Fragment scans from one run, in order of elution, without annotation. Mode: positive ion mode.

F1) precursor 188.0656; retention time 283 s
strong (>30%): 144.112 146.060
medium (5-30%): 117.070 118.064 126.101 128.070 129.101 130.086 131.048 142.064 143.073 144.080 145.117 147.062 154.097 170.060 172.108
weak (<5%): 171.064

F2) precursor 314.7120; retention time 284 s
strong (>30%): 114.090 142.086 213.159
medium (5-30%): 115.094 143.089 150.129 171.149 185.165 188.175 196.133 220.167 301.260
weak (<5%): 214.163

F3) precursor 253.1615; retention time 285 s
strong (>30%): 112.086 126.102 130.064 146.059 159.092 170.060 188.070 188.150 237.830
medium (5-30%): 115.086 118.064 132.080 144.080 189.074 205.097 221.159 238.165 239.186

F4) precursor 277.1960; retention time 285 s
strong (>30%): 192.093 220.088
medium (5-30%): 112.086 115.085 126.102 130.065 131.049 159.092 188.070 188.151 203.086 205.101 221.091 221.159 235.113 237.831 256.214 263.201

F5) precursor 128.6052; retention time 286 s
strong (>30%): 95.050 97.006 103.052 105.069 109.015 110.959 112.954
medium (5-30%): 115.985 126.971 127.055

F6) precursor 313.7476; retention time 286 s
strong (>30%): 114.090 142.086 188.176 213.160
medium (5-30%): 115.094 143.089 150.129 171.149 185.165 196.133 214.163 220.168 301.260 313.752
weak (<5%): 227.175

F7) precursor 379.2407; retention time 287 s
strong (>30%): 286.206 379.245
medium (5-30%): 159.092 188.070 286.707
weak (<5%): 112.086 126.102 205.097 221.158 230.165 239.186 256.213 263.202 284.208 287.208 301.235 349.721 370.732

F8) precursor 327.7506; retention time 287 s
strong (>30%): 114.090 142.086 171.149 185.165 213.160
medium (5-30%): 100.075 115.094 128.070 131.048 131.128 143.090 188.176 199.144 214.164 230.198 312.229 326.246 327.754

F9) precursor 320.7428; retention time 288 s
strong (>30%): 114.090 142.086 185.128 298.212
medium (5-30%): 115.094 157.133 186.131 213.169 230.197 299.216 320.747
weak (<5%): 131.129 143.089

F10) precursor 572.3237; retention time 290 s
strong (>30%): 156.102 183.149 211.144 227.103 245.111 297.078 302.149 379.245 379.748 399.202 459.244 572.329
medium (5-30%): 136.062 199.108 212.102 328.151 380.245 441.227

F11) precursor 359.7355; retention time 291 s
strong (>30%): 286.206 359.740
medium (5-30%): 112.086 120.080 134.026 286.707 320.749
weak (<5%): 114.090 129.100 142.087 166.086 201.055 220.089 221.090 221.161 230.165 330.215 343.282

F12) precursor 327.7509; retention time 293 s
strong (>30%): 114.091 142.086 171.149 199.144 312.228
medium (5-30%): 115.094 131.128 143.089 172.152 185.165 188.176 213.167 230.197 313.232

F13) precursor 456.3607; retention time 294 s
strong (>30%): 114.090 142.085 182.049 266.106 343.281 456.364
medium (5-30%): 104.052 129.101 136.062 139.050 169.133 183.149 185.091 201.056 213.160 326.247 334.764 335.265

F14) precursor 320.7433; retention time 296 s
strong (>30%): 142.086 151.039 259.060
medium (5-30%): 100.111 111.007 114.090 127.038 153.018 156.102 188.175 191.070 193.050 213.160 227.175 237.076 260.063 288.160 301.070

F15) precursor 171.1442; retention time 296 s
strong (>30%): 115.054 128.061 129.070
medium (5-30%): 97.968 102.046 104.058 106.997 109.008 110.056 111.078 117.068 126.041 127.055 128.143 129.043 152.975 155.059 157.064

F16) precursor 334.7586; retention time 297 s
strong (>30%): 114.090 142.086 185.165 213.160 326.245
medium (5-30%): 115.094 143.089 214.164 230.197 327.248 334.763
weak (<5%): 100.075 131.128 186.168

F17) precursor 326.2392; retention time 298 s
strong (>30%): 114.090 142.085
medium (5-30%): 103.054 105.069 120.079 130.062 152.947 153.056 159.045 171.149 173.058 185.164 199.142 201.057 213.166 230.197 232.131 237.075

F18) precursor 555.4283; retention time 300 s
strong (>30%): 129.102 142.084 343.282 555.431
medium (5-30%): 114.091 136.060 151.038 183.149 211.145 213.087 213.159 263.136 297.078 326.243 327.250 334.764 399.051 430.095

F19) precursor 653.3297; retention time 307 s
strong (>30%): 653.334
medium (5-30%): 133.084
weak (<5%): 126.053 170.081 183.153 188.089 189.109 211.143 245.187 247.180 250.142 379.251 425.188 443.205 619.359 640.838 641.352 641.849

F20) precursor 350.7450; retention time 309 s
strong (>30%): 114.091 118.068 142.086 217.137 343.281
medium (5-30%): 173.042 213.162 230.197 245.132 326.248 344.284 350.750
weak (<5%): 119.069 120.063 185.164 218.141

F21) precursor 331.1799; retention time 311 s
strong (>30%): 100.111 114.091 142.086 144.076 171.149 185.165 213.160 326.245 331.183
medium (5-30%): 133.085 166.089 188.069 199.144 230.198 311.213 312.228 327.248 327.767

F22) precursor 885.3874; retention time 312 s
strong (>30%): 268.155 443.203
medium (5-30%): 170.082 250.146 299.103 306.187 327.141 406.254 407.181 425.188 430.097 443.238 443.279 444.204 476.335 502.656 558.828 757.385

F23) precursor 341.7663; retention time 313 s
strong (>30%): 100.111 114.090 142.086
medium (5-30%): 101.114 128.106 156.101 185.165 199.180 213.161 227.176 230.197 326.247 340.260 341.771
weak (<5%): 115.094

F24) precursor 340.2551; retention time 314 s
strong (>30%): 100.111 114.090 142.086
medium (5-30%): 101.114 115.094 128.106 156.102 185.165 213.162 227.177 230.198
weak (<5%): 199.180

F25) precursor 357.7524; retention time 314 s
strong (>30%): 100.111 114.090 133.085 134.026 142.086
medium (5-30%): 99.043 111.043 118.067 122.064 128.106 144.077 156.101 185.165 199.180 213.160 227.176 262.170 340.259

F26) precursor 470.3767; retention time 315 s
strong (>30%): 126.054 183.149 211.143 263.139 360.190
medium (5-30%): 98.059 114.091 142.086 146.062 159.092 201.054 213.089 220.087 245.114 341.766 342.271 361.196 470.382

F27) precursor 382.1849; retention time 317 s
strong (>30%): 341.771 342.272 357.298 379.245 379.747 382.189
medium (5-30%): 100.111 114.091 134.026 142.085 185.165 213.159 286.206 326.244 340.260 342.774 343.282 358.300

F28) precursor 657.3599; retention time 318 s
strong (>30%): 136.062 657.363
medium (5-30%): 134.026 177.113 188.090 197.128 211.143 217.133 285.079 310.218 320.162 331.081 332.084 363.045 400.236 427.218 653.336 655.409

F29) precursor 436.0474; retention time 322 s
strong (>30%): 136.061 144.065 166.072 201.054 315.032
medium (5-30%): 96.043 97.027 126.054 173.060 241.050 266.140 287.036 297.077 316.034 317.046 348.070 379.245 432.109

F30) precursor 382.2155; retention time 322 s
strong (>30%): 114.091 133.085 144.077 166.090 177.112 185.165 213.161 326.244 379.246 379.746
medium (5-30%): 99.043 111.043 122.064 142.087 188.104 286.206 312.230 343.280

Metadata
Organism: Photorhabdus or Xenorhabdus
Instrument: impact
Preparation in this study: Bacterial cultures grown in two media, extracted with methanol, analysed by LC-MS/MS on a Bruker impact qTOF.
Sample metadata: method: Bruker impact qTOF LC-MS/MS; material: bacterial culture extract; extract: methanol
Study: PhotoXeno Thai screen
Tags: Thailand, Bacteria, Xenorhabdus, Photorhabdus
